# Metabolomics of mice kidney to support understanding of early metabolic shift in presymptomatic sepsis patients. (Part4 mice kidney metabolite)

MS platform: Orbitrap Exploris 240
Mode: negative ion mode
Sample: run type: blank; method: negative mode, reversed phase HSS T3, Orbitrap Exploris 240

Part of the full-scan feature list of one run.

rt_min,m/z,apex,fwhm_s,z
5.06,227.905,7.3e4,25,-
5.08,185.884,4.2e4,41,-
5.09,237.933,5.1e4,21,-
5.09,247.962,4.2e4,17,-
5.12,453.786,7.3e4,85,-
5.12,305.860,2.9e4,84,-
5.12,467.787,2.4e4,23,-
5.13,259.816,3.7e4,73,-
5.14,494.790,7.9e4,40,-
5.14,556.719,3.0e4,29,-
5.15,318.798,2.4e4,25,-
5.17,484.789,4.0e4,46,-
5.17,316.801,3.8e4,27,-
5.17,340.855,3.3e4,76,-
5.17,212.882,3.1e4,14,-
5.17,349.836,2.4e4,22,-
5.18,218.868,3.2e4,31,-
5.18,486.787,2.7e4,76,-
5.19,217.871,2.7e4,9,-
5.20,231.871,8.7e4,78,-
5.20,337.861,2.9e4,40,-
5.21,338.859,8.3e4,84,-
5.21,98.907,3.0e4,27,-
5.21,404.846,2.6e4,33,-
5.24,102.934,7.0e4,22,-
5.24,232.840,2.6e4,74,-
5.25,325.833,2.6e4,37,-
5.26,599.717,2.6e4,41,-
5.26,226.892,2.3e4,18,-
5.27,217.871,2.9e4,13,-
5.29,281.902,2.9e4,26,-
5.29,227.901,2.7e4,17,-
5.30,482.790,5.0e4,29,-
5.30,246.965,4.5e4,79,-
5.30,554.720,3.6e4,31,-
5.31,269.877,3.3e4,33,-
5.31,193.857,2.9e4,23,-
5.32,218.817,4.5e4,52,-
5.32,375.843,3.8e4,46,-
5.32,227.902,2.9e4,7,-
5.32,277.877,2.4e4,25,-
5.33,275.880,4.9e4,66,-
5.33,159.897,3.8e4,33,-
5.35,214.867,3.5e4,33,-
5.36,289.934,6.9e4,43,-
5.36,185.875,6.8e4,48,-
5.36,142.914,4.4e4,49,-
5.36,420.841,3.9e4,56,-
5.36,280.825,2.5e4,20,-
5.37,521.774,4.8e4,47,-
5.37,211.831,3.4e4,84,-
5.38,157.899,8.1e4,41,-
5.38,234.856,2.9e4,86,-
5.38,195.855,2.5e4,27,-
5.38,202.848,2.3e4,86,-
5.39,265.851,6.3e4,72,-
5.39,220.814,4.2e4,62,-
5.39,233.861,4.1e4,28,-
5.39,242.944,2.3e4,36,-
5.41,242.852,4.1e4,57,-
5.41,217.851,2.3e4,72,-
5.42,258.916,5.7e4,32,-
5.42,203.906,3.8e4,28,-
5.42,228.960,2.3e4,9,-
5.42,214.893,2.3e4,29,-
5.43,128.871,3.3e4,26,-
5.43,466.817,3.1e4,30,-
5.43,724.702,2.7e4,45,-
5.44,133.907,1.1e5,43,-
5.44,203.886,9.1e4,30,-
5.44,219.951,3.2e4,35,-
5.44,98.939,2.5e4,12,-
5.45,213.915,1.1e5,33,-
5.45,279.905,8.7e4,44,-
5.45,234.924,6.7e4,38,-
5.45,169.925,6.3e4,29,-
5.45,271.874,2.5e4,19,-
5.45,195.904,2.5e4,10,-
5.45,523.774,2.3e4,39,-
5.45,176.979,2.3e4,27,-
5.45,525.808,2.3e4,13,-
5.47,243.890,4.4e4,28,-
5.47,297.827,4.0e4,48,-
5.47,285.909,3.2e4,83,-
5.47,476.776,3.0e4,40,-
5.47,222.985,2.2e4,28,-
5.48,328.828,4.9e4,40,-
5.48,335.862,4.1e4,40,-
5.48,240.855,2.9e4,52,-
5.48,193.839,2.6e4,33,-
5.48,534.780,2.4e4,40,-
5.49,248.887,6.0e4,4,-
5.49,163.929,3.6e4,24,-
5.49,204.897,2.4e4,22,-
5.49,159.916,2.3e4,17,-
5.50,334.035,9.2e4,2,-
5.50,305.870,5.0e4,7,-
5.50,324.006,4.1e4,4,-
5.50,213.919,4.0e4,4,-
5.50,89.941,3.0e4,13,-
5.50,338.830,2.9e4,10,-
5.51,343.995,9.6e4,7,-
5.51,265.023,7.5e4,3,-
5.51,465.954,7.4e4,3,-
5.51,290.057,6.6e4,3,-
5.51,508.010,6.1e4,3,-
5.51,346.007,4.8e4,3,-
5.51,493.994,4.5e4,3,-
5.51,398.183,4.1e4,3,-
5.51,580.911,3.0e4,6,-
5.51,142.944,2.9e4,3,-
5.51,470.116,2.7e4,3,-
5.51,180.034,2.6e4,8,-
5.51,320.013,2.3e4,3,-
5.51,260.096,2.3e4,3,-
5.52,157.931,1.1e5,4,-
5.52,288.091,1.1e5,3,-
5.52,429.977,1.1e5,3,-
5.52,415.215,1.1e5,3,-
5.52,185.947,1.1e5,3,-
5.52,302.080,1.1e5,3,-
5.52,309.983,1.1e5,3,-
5.52,175.942,1.0e5,3,-
5.52,449.171,1.0e5,3,-
5.52,458.152,9.9e4,3,-
5.52,766.040,9.5e4,3,1
5.52,316.057,9.5e4,3,-
5.52,299.919,9.4e4,5,-
5.52,113.989,9.0e4,4,-
5.52,262.018,8.3e4,3,-
5.52,325.014,8.1e4,3,-
5.52,581.151,7.3e4,3,-
5.52,186.934,6.7e4,3,-
5.52,301.989,6.5e4,3,-
5.52,271.059,6.3e4,3,-
5.52,191.020,6.2e4,5,-
5.52,718.230,6.1e4,3,-
5.52,189.940,6.1e4,3,-
5.52,241.083,6.0e4,3,-
5.52,398.163,5.7e4,3,-
5.52,482.142,5.6e4,3,-
5.52,306.028,5.6e4,3,-
5.52,473.988,5.3e4,3,-
5.52,432.144,5.2e4,3,-
5.52,141.936,4.8e4,3,-
5.52,529.208,4.5e4,3,-
5.52,370.067,4.4e4,3,-
5.52,378.008,4.4e4,3,-
5.52,433.150,4.3e4,3,-
5.52,199.007,4.1e4,6,-
5.52,75.009,4.1e4,174,-
5.52,295.999,4.0e4,3,-
5.52,203.087,3.8e4,5,-
5.52,343.007,3.6e4,3,-
5.52,454.027,3.5e4,4,-
5.52,286.102,3.2e4,3,-
5.52,277.060,2.9e4,3,-
5.52,468.165,2.8e4,3,-
5.52,203.074,2.7e4,7,-
5.52,510.161,2.6e4,3,-
5.53,305.989,9.8e4,3,-
5.53,399.172,9.0e4,3,-
5.53,335.043,9.0e4,3,-
5.53,349.868,8.2e4,9,-
5.53,272.048,7.4e4,3,-
5.53,322.998,7.0e4,3,-
5.53,511.149,6.4e4,3,-
5.53,560.166,4.3e4,3,-
5.53,474.976,4.0e4,3,-
5.53,316.018,3.8e4,3,-
5.53,311.981,3.8e4,3,-
5.53,361.071,3.8e4,3,-
5.53,786.217,3.3e4,3,-
5.53,286.032,3.1e4,3,-
5.53,609.913,2.9e4,5,-
5.53,201.071,2.7e4,10,-
5.53,590.099,2.6e4,3,-
5.53,129.056,2.5e4,12,-
5.53,737.037,2.3e4,3,-
5.54,431.037,1.1e5,3,-
5.54,626.148,7.8e4,3,-
5.54,355.076,7.2e4,3,-
5.54,319.993,6.8e4,5,-
5.54,465.983,3.9e4,5,-
5.54,305.020,3.7e4,4,-
5.54,453.954,3.5e4,3,-
5.54,300.981,3.0e4,4,-
5.54,321.990,2.9e4,4,-
5.54,168.989,2.9e4,8,-
5.56,256.955,1.0e5,8,-
5.56,189.858,8.2e4,6,-
5.56,153.900,7.9e4,5,-
5.56,138.907,7.8e4,5,-
5.56,339.838,5.2e4,9,-
5.56,92.920,5.0e4,9,-
5.56,210.950,4.1e4,9,-
5.56,228.960,3.3e4,6,-
5.56,531.970,2.6e4,5,-
5.56,386.004,2.4e4,5,-
5.56,204.897,2.4e4,10,-
5.57,172.830,1.0e5,15,-
5.57,136.863,9.1e4,46,-
5.57,257.913,7.7e4,42,-
5.57,238.858,7.1e4,6,-
5.57,240.855,5.5e4,5,-
5.57,174.829,5.0e4,12,-
5.57,275.880,4.8e4,81,-
5.57,246.965,4.0e4,35,-
5.57,365.948,3.5e4,2,-
5.57,250.884,3.3e4,7,-
5.57,158.847,3.1e4,10,-
5.57,375.977,2.8e4,3,-
5.58,257.819,1.1e5,61,-
5.58,255.822,1.1e5,64,-
5.58,133.907,9.5e4,4,-
5.58,267.848,5.1e4,75,-
5.58,185.884,4.1e4,78,-
5.58,179.981,3.0e4,26,-
5.58,201.802,2.8e4,16,-
5.60,222.985,2.9e4,15,-
5.61,143.884,6.3e4,64,-
5.61,259.816,4.3e4,53,-
5.61,173.876,4.0e4,51,-
5.61,177.845,3.8e4,55,-
5.63,228.897,2.4e4,55,-
5.64,215.905,3.6e4,52,-
5.65,465.787,1.1e5,43,-
5.65,119.908,9.8e4,8,-
5.65,169.907,3.7e4,24,-
5.65,257.857,3.0e4,39,-
5.66,234.856,2.4e4,53,-
5.67,494.790,7.6e4,47,-
5.67,102.934,6.6e4,16,-
5.67,657.716,4.5e4,7,-
5.67,98.907,3.4e4,12,-
5.67,255.861,2.7e4,63,-
5.68,189.870,8.7e4,71,-
5.68,317.973,3.2e4,4,-
5.70,265.890,6.1e4,36,-
5.70,141.913,5.9e4,46,-
5.70,227.901,2.9e4,12,-
5.70,319.970,2.5e4,3,-
5.71,153.913,7.7e4,40,-
5.75,210.879,5.9e4,38,-
5.75,220.909,3.8e4,29,-
5.76,199.899,1.0e5,63,-
5.76,203.844,6.2e4,82,-
5.76,157.863,4.5e4,86,-
5.76,179.842,4.3e4,55,-
5.76,145.881,4.1e4,61,-
5.76,463.792,2.5e4,28,-
5.76,124.891,2.5e4,14,-
5.76,200.859,2.4e4,18,-
5.77,223.902,1.1e5,45,-
5.77,285.853,7.9e4,74,-
5.77,179.936,6.3e4,42,-
5.77,273.827,4.9e4,49,-
5.77,208.837,2.7e4,11,-
5.78,285.909,3.8e4,67,-
5.78,466.792,3.4e4,47,-
5.78,455.787,3.3e4,130,-
5.78,332.796,2.7e4,26,-
5.78,244.884,2.7e4,33,-
5.78,155.909,2.7e4,45,-
5.79,102.934,6.0e4,8,-
5.79,295.882,4.8e4,55,-
5.79,224.921,2.4e4,13,-
5.81,213.873,1.1e5,103,-
5.83,128.871,3.3e4,21,-
5.83,217.871,3.3e4,7,-
5.83,512.794,3.3e4,36,-
5.84,496.790,4.8e4,49,1
5.84,483.793,2.3e4,40,-
5.84,558.717,2.2e4,39,-
5.85,275.918,4.8e4,29,-
5.85,455.758,3.2e4,27,-
5.87,102.934,6.3e4,4,-
5.87,342.824,3.4e4,33,-
5.88,219.951,5.0e4,52,-
5.88,654.720,3.8e4,39,1
5.88,88.933,2.8e4,35,-
5.89,453.786,7.3e4,48,-
5.89,500.785,4.8e4,18,-
5.89,227.902,2.7e4,21,-
5.89,509.797,2.7e4,64,-
5.89,673.705,2.4e4,36,-
5.91,611.717,4.1e4,41,-
5.91,232.859,3.6e4,36,-
5.91,622.707,2.4e4,31,-
5.92,646.686,2.7e4,18,-
5.92,408.788,2.4e4,41,-
5.95,171.879,5.4e4,79,-
5.95,162.934,2.7e4,28,-
5.95,660.710,2.6e4,46,-
5.95,247.885,2.4e4,37,-
5.97,265.851,7.8e4,83,-
5.97,212.882,3.3e4,58,-
5.99,265.877,2.2e4,64,-
6.01,365.884,2.3e4,96,-
6.02,227.902,2.8e4,66,-
6.03,250.884,3.1e4,33,-
6.03,298.835,2.8e4,39,-
6.04,231.871,8.6e4,90,-
6.04,340.836,2.2e4,58,-
6.06,218.868,3.3e4,79,-
6.08,135.895,2.3e4,6,-
6.11,200.859,5.0e4,6,-
6.11,241.914,4.4e4,4,-
6.11,145.923,3.9e4,7,-
6.11,212.911,3.7e4,6,-
6.11,136.892,3.4e4,4,-
6.12,206.840,2.8e4,6,-
6.12,346.047,2.8e4,3,-
6.12,336.018,2.7e4,5,-
6.12,181.908,2.7e4,41,-
6.12,602.792,2.4e4,13,-
6.14,223.840,4.6e4,53,-
6.14,171.012,2.5e4,8,-
6.15,297.827,6.4e4,67,-
6.16,252.881,2.5e4,14,-
6.17,210.884,4.2e4,23,-
6.17,263.866,3.4e4,47,-
6.17,220.845,2.7e4,54,-
6.18,243.033,4.3e4,3,-
6.18,145.051,3.2e4,6,-
6.19,275.824,4.9e4,65,-
6.19,127.942,3.0e4,34,-
6.21,130.875,2.3e4,25,-
6.23,143.865,2.7e4,63,-
6.23,178.904,2.3e4,46,-
6.23,262.858,2.3e4,48,-
6.24,222.811,2.6e4,55,-
6.25,278.828,4.7e4,47,-
6.25,200.851,3.5e4,97,-
6.25,217.851,2.9e4,67,-
6.28,211.831,3.8e4,93,-
6.29,102.934,5.3e4,7,-
6.29,304.915,2.9e4,13,-
6.30,282.989,3.9e4,4,-
6.30,314.891,3.7e4,4,-
6.30,292.883,2.7e4,60,-
6.30,324.920,2.7e4,3,-
6.31,294.880,2.9e4,9,-
6.31,252.881,2.4e4,14,-
6.34,159.855,2.8e4,41,-
6.35,184.879,2.7e4,67,-
6.36,242.852,6.7e4,86,-
6.36,165.019,4.3e4,6,-
6.36,280.825,3.4e4,49,-
6.36,202.848,2.4e4,61,-
6.37,159.869,4.7e4,110,-
6.37,141.868,4.3e4,69,-
6.37,174.865,2.7e4,81,-
6.39,187.842,3.7e4,59,-
6.39,271.893,3.0e4,11,-
6.39,339.807,2.5e4,31,-
6.39,180.862,2.3e4,25,-
6.39,121.029,2.3e4,5,-
6.41,102.934,4.5e4,8,-
6.42,185.875,8.9e4,98,-
6.42,130.984,2.5e4,50,-
6.44,212.921,2.3e4,4,-
6.44,223.849,2.3e4,67,-
6.46,213.964,6.3e4,4,-
6.46,455.758,2.7e4,10,-
6.46,227.879,2.6e4,61,-
6.46,512.794,2.4e4,20,-
6.47,136.906,2.4e4,62,-
6.48,195.855,3.9e4,56,-
6.48,271.972,3.3e4,3,-
6.49,197.890,8.8e4,72,-
6.49,248.887,8.6e4,94,-
6.49,269.975,7.4e4,4,-
6.49,316.801,5.0e4,90,-
6.49,305.952,4.7e4,4,-
6.49,318.798,3.7e4,74,-
6.49,504.107,2.7e4,3,-
6.50,162.934,3.0e4,15,-
6.50,263.853,2.5e4,62,-
6.51,159.860,3.1e4,100,-
6.54,195.837,3.3e4,52,-
6.55,199.887,2.8e4,68,-
6.57,223.902,9.5e4,20,-
6.57,102.934,5.3e4,6,-
6.58,216.870,4.1e4,96,-
6.58,298.835,2.7e4,8,-
6.58,293.897,2.5e4,13,-
6.58,237.855,2.4e4,46,-
6.58,340.836,2.3e4,13,-
6.58,252.881,2.3e4,19,-
6.61,228.897,2.5e4,14,-
6.61,342.854,2.3e4,20,-
6.62,279.866,3.8e4,61,-
6.63,309.856,5.1e4,76,-
6.63,303.926,4.1e4,10,-
6.63,339.902,2.6e4,4,-
6.64,269.877,6.6e4,83,-
6.64,271.835,4.9e4,19,-
6.64,186.876,2.5e4,83,-
6.64,244.849,2.5e4,53,-
